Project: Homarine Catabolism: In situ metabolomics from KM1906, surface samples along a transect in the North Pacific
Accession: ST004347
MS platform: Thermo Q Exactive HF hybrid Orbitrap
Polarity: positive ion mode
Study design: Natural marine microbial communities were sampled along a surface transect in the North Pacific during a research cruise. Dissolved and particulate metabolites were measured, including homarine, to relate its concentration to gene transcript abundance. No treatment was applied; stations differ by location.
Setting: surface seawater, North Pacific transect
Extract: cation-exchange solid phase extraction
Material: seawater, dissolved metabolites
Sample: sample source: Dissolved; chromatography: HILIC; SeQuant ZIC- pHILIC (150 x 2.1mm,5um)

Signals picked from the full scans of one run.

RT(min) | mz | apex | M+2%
14.51 | 711.892 | 1.7e4 | -
14.53 | 486.859 | 3.1e4 | -
14.53 | 612.826 | 2.1e4 | -
14.53 | 606.808 | 1.7e4 | -
14.53 | 161.059 | 1.7e4 | -
14.55 | 235.951 | 7.3e4 | -
14.55 | 372.927 | 6.8e4 | -
14.55 | 292.942 | 4.5e4 | -
14.55 | 607.870 | 3.6e4 | -
14.55 | 450.904 | 2.1e4 | -
14.56 | 492.876 | 3.6e4 | -
14.56 | 445.949 | 2.5e4 | -
14.56 | 333.969 | 2.4e4 | -
14.56 | 497.832 | 2.3e4 | -
14.56 | 375.930 | 2.1e4 | -
14.58 | 297.898 | 4.0e4 | -
14.58 | 371.865 | 2.1e4 | -
14.59 | 166.050 | 2.0e4 | -
14.61 | 373.950 | 3.2e4 | -
14.61 | 128.082 | 1.7e4 | -
14.62 | 260.001 | 7.8e4 | -
14.62 | 218.975 | 6.2e4 | -
14.62 | 378.906 | 4.9e4 | -
14.62 | 300.928 | 4.2e4 | -
14.62 | 319.880 | 2.2e4 | -
14.62 | 223.945 | 2.0e4 | -
14.62 | 276.976 | 1.9e4 | -
14.62 | 442.860 | 1.9e4 | -
14.62 | 166.916 | 1.6e4 | -
14.64 | 240.956 | 5.4e4 | -
14.64 | 284.870 | 5.0e4 | -
14.64 | 498.855 | 4.4e4 | -
14.64 | 239.923 | 3.9e4 | -
14.64 | 342.900 | 3.3e4 | -
14.64 | 180.895 | 2.6e4 | -
14.64 | 224.979 | 2.6e4 | -
14.64 | 520.838 | 1.8e4 | -
14.65 | 420.878 | 5.3e4 | -
14.65 | 204.913 | 4.7e4 | -
14.65 | 313.996 | 3.1e4 | -
14.65 | 576.833 | 2.1e4 | -
14.72 | 272.970 | 1.2e5 | -
14.72 | 202.922 | 5.1e4 | -
14.72 | 168.946 | 3.9e4 | -
14.72 | 478.866 | 3.9e4 | -
14.72 | 234.918 | 2.8e4 | -
14.72 | 212.212 | 1.7e4 | -
14.73 | 234.077 | 5.9e4 | -
14.73 | 250.051 | 1.7e4 | -
14.73 | 186.944 | 1.7e4 | -
14.77 | 294.952 | 3.6e4 | -
14.77 | 218.936 | 3.4e4 | -
14.77 | 142.948 | 3.3e4 | -
14.77 | 300.885 | 2.3e4 | -
14.77 | 356.881 | 2.0e4 | -
14.78 | 162.929 | 5.8e4 | -
14.78 | 203.956 | 3.5e4 | -
14.78 | 220.926 | 2.7e4 | -
14.78 | 357.099 | 1.8e4 | -
14.80 | 144.928 | 5.3e4 | -
14.80 | 140.959 | 2.6e4 | -
14.80 | 136.950 | 2.1e4 | -
14.80 | 164.930 | 2.0e4 | -
14.81 | 122.007 | 3.1e4 | -
14.84 | 422.870 | 3.8e4 | -
14.84 | 582.839 | 2.7e4 | -
14.84 | 482.837 | 1.8e4 | -
14.84 | 128.082 | 1.7e4 | -
14.84 | 151.097 | 1.6e4 | -
14.86 | 552.872 | 2.1e4 | -
14.86 | 502.883 | 1.9e4 | -
14.88 | 278.903 | 5.6e4 | -
14.89 | 471.936 | 1.6e4 | -
14.91 | 402.885 | 2.8e4 | -
14.92 | 78.956 | 2.4e4 | -
14.94 | 60.058 | 3.0e4 | -
14.94 | 596.879 | 2.9e4 | -
14.94 | 323.910 | 1.9e4 | -
14.95 | 474.894 | 8.5e4 | -
14.95 | 318.939 | 4.0e4 | -
15.00 | 600.850 | 2.6e4 | -
15.00 | 86.097 | 2.1e4 | -
15.00 | 249.185 | 1.7e4 | -
15.02 | 476.891 | 2.1e4 | -
15.02 | 479.864 | 1.9e4 | -
15.03 | 60.045 | 8.8e4 | -
15.03 | 227.268 | 1.8e4 | -
15.03 | 212.212 | 1.7e4 | -
15.05 | 89.108 | 4.4e4 | -
15.05 | 97.051 | 1.6e4 | -
15.06 | 422.913 | 2.3e4 | -
15.06 | 375.939 | 1.8e4 | -
15.08 | 518.902 | 3.2e4 | -
15.08 | 186.953 | 1.8e4 | -
15.13 | 295.973 | 2.6e4 | -
15.14 | 469.939 | 6.3e4 | -
15.16 | 115.051 | 1.8e4 | -
15.17 | 95.025 | 7.7e4 | -
15.17 | 178.986 | 2.1e4 | -
15.22 | 656.845 | 1.9e4 | -
